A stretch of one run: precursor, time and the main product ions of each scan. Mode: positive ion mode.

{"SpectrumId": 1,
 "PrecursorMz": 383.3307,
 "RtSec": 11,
 "mz_array": [383.3293, 81.0707, 95.0863, 109.1018, 147.1174, 365.3212, 93.0706, 105.0705, 69.0708, 67.0551, 83.0863, 107.0861, 135.1172, 161.1328],
 "intensity_array": [100, 51, 33, 22, 22, 18, 16, 16, 15, 15, 14, 14, 13, 13]}

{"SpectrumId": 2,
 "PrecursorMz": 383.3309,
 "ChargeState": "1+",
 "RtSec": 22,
 "mz_array": [383.3307, 81.0706, 95.0862, 147.1173, 107.0860, 93.0705, 67.0551, 135.1172, 57.0708, 105.0703, 69.0708, 109.1017, 119.0860, 161.1331],
 "intensity_array": [100, 42, 15, 12, 12, 11, 11, 9, 8, 8, 8, 8, 7, 7]}

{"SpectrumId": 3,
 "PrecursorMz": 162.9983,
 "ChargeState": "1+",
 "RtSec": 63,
 "mz_array": [139.9826, 116.9668, 80.9458, 140.0302, 98.9563, 93.0705, 84.9605, 107.0862, 79.0550, 121.1015, 117.0702, 107.0498, 117.0552, 81.0706],
 "intensity_array": [100, 61, 31, 11, 11, 6, 6, 5, 4, 4, 4, 3, 2, 2]}

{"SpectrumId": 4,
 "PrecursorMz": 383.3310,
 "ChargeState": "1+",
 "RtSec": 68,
 "mz_array": [383.3306, 81.0707, 95.0864, 69.0708, 135.1174, 109.1020, 107.0861, 70.0734, 57.0707, 67.0552, 93.0706, 105.0706, 147.1173, 70.0773],
 "intensity_array": [100, 44, 16, 10, 10, 10, 10, 9, 9, 9, 7, 7, 6, 6]}

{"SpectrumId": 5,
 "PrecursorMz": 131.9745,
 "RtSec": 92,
 "mz_array": [86.0972, 122.0198, 99.0039, 90.9039, 97.0081, 69.0709, 80.9936, 108.9145, 104.0093, 90.0560, 86.0610, 87.0449, 60.9875, 78.9978],
 "intensity_array": [100, 88, 45, 24, 8, 4, 4, 3, 3, 3, 3, 3, 3, 3]}

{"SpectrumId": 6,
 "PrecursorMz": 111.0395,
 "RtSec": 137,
 "mz_array": [88.0050, 97.0102, 78.9996, 106.0155, 56.9657],
 "intensity_array": [100, 54, 4, 3, 3]}

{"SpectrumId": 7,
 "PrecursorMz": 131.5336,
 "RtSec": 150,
 "mz_array": [86.0972, 88.0050, 85.0484, 122.0199, 97.0103, 99.0041, 84.0454, 69.0708, 115.9646, 70.9357, 86.0606, 90.0557, 111.0210, 114.0560],
 "intensity_array": [100, 19, 13, 12, 10, 6, 5, 5, 4, 4, 3, 3, 2, 2]}

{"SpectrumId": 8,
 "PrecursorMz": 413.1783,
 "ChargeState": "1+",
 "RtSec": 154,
 "mz_array": [413.1758, 227.0894, 63.0282, 58.0356],
 "intensity_array": [100, 14, 6, 5]}

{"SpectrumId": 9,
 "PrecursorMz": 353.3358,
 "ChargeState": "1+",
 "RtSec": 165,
 "mz_array": [85.0291, 353.3365, 285.2064, 57.0708, 153.1590],
 "intensity_array": [100, 60, 5, 3, 3]}

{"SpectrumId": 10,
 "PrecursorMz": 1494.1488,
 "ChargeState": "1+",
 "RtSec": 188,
 "mz_array": [184.0739, 125.0003, 734.5706, 761.5881, 735.5738, 760.5851, 185.0774, 104.1076],
 "intensity_array": [100, 22, 9, 8, 8, 8, 7, 2]}

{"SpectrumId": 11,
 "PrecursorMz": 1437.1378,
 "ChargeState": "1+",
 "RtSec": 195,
 "mz_array": [184.0739, 125.0003, 734.5707, 1437.1394, 703.5761, 104.1077, 917.6371],
 "intensity_array": [100, 20, 12, 9, 7, 3, 2]}

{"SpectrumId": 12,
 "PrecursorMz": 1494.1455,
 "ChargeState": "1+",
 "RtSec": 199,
 "mz_array": [184.0738, 125.0003, 1494.1505, 734.5703, 760.5847, 104.1076],
 "intensity_array": [100, 22, 20, 15, 15, 2]}

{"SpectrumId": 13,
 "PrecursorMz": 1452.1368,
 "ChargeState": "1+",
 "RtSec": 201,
 "mz_array": [184.0739, 125.0003, 1452.1376, 734.5706, 718.5757, 104.1077],
 "intensity_array": [100, 21, 17, 15, 13, 2]}

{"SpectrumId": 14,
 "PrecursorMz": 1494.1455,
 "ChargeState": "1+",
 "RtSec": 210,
 "mz_array": [184.0738, 125.0003, 1494.1509, 760.5848, 734.5702, 104.1076],
 "intensity_array": [100, 22, 21, 17, 16, 2]}

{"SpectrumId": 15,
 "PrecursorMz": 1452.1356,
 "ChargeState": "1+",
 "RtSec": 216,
 "mz_array": [184.0739, 125.0003, 734.5706, 1452.1396, 718.5757, 104.1076],
 "intensity_array": [100, 23, 17, 16, 15, 2]}

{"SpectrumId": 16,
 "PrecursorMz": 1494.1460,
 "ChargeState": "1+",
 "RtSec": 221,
 "mz_array": [184.0738, 1494.1512, 125.0003, 760.5850, 734.5704, 104.1076],
 "intensity_array": [100, 22, 21, 18, 17, 2]}

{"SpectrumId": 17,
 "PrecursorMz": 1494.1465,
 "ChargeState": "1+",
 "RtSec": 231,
 "mz_array": [184.0739, 125.0004, 1494.1523, 734.5704, 760.5851, 104.1076],
 "intensity_array": [100, 20, 20, 14, 14, 2]}

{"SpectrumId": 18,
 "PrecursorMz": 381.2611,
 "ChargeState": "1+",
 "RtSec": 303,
 "mz_array": [381.2623, 171.0636, 70.0633, 173.0796, 184.0750, 105.0977],
 "intensity_array": [100, 27, 15, 5, 4, 3]}

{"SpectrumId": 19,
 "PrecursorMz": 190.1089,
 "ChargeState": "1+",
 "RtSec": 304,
 "mz_array": [149.0824, 190.1114, 67.0300, 173.0817, 148.0873, 163.0983, 108.0563, 122.0718, 150.0906, 80.0503, 110.0718, 124.0877, 81.0456, 149.0240],
 "intensity_array": [100, 86, 62, 25, 23, 22, 20, 20, 19, 19, 14, 12, 9, 9]}

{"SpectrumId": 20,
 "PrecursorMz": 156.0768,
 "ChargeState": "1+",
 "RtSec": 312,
 "mz_array": [58.0661, 110.0719, 98.0481, 69.0456, 139.0748, 114.0668, 83.0500, 56.0504, 97.0766, 110.0974, 55.0552, 72.0816, 81.0457, 115.0950],
 "intensity_array": [100, 63, 47, 41, 32, 14, 9, 8, 7, 7, 6, 6, 5, 4]}

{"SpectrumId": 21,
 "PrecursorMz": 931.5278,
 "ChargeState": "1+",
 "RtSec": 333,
 "mz_array": [286.9909, 931.5250, 124.9381, 268.9805, 485.2056, 465.2330, 304.9996, 328.0172, 142.9486],
 "intensity_array": [100, 48, 7, 6, 5, 4, 3, 3, 3]}

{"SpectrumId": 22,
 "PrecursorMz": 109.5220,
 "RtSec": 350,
 "mz_array": [87.0048, 77.9995, 96.0100, 98.0143, 74.9985, 72.9380, 90.9483, 86.0071],
 "intensity_array": [100, 14, 11, 10, 4, 3, 3, 2]}

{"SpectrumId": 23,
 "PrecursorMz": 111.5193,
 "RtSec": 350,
 "mz_array": [88.0050, 97.0102, 89.0027, 98.0080, 78.9997, 79.9973, 100.0122, 106.0155, 98.9621],
 "intensity_array": [100, 56, 54, 32, 6, 4, 4, 3, 2]}

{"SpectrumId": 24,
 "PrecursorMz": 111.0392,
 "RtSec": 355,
 "mz_array": [88.0050, 97.0102, 78.9996, 106.0154],
 "intensity_array": [100, 58, 5, 3]}

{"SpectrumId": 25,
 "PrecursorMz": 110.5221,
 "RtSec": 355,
 "mz_array": [88.0050, 87.0048, 97.0102, 77.9996, 96.0101, 78.9996, 99.0139, 72.9380, 106.0153, 57.9357],
 "intensity_array": [100, 62, 60, 9, 7, 5, 3, 3, 2, 2]}

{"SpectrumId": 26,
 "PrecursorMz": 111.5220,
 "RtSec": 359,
 "mz_array": [88.0050, 89.0027, 97.0102, 98.0079, 78.9997, 56.9657, 100.0151, 57.9357, 106.0156, 107.0130, 79.9974],
 "intensity_array": [100, 52, 51, 29, 4, 3, 3, 3, 3, 2, 2]}

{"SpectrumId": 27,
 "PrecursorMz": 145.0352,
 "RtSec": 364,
 "mz_array": [121.9667, 62.9299, 122.0198, 103.9562, 99.0447, 145.0358, 140.0306],
 "intensity_array": [100, 37, 17, 12, 5, 2, 2]}

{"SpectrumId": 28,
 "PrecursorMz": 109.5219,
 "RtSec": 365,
 "mz_array": [87.0048, 77.9995, 96.0101, 72.9379, 86.0072, 90.9483],
 "intensity_array": [100, 15, 12, 3, 3, 2]}

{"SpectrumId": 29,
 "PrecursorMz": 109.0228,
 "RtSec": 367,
 "mz_array": [86.0071, 77.0019, 95.0124, 98.0141, 109.0229, 70.9426, 74.9983, 88.9531],
 "intensity_array": [100, 14, 11, 4, 3, 3, 3, 2]}

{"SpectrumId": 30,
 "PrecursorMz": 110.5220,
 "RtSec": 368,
 "mz_array": [87.0047, 88.0049, 77.9995, 96.0100, 97.0102, 72.9379, 99.0142, 90.9483],
 "intensity_array": [100, 19, 14, 10, 8, 5, 3, 3]}

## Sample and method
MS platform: Q Exactive Plus
Run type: blank
Method: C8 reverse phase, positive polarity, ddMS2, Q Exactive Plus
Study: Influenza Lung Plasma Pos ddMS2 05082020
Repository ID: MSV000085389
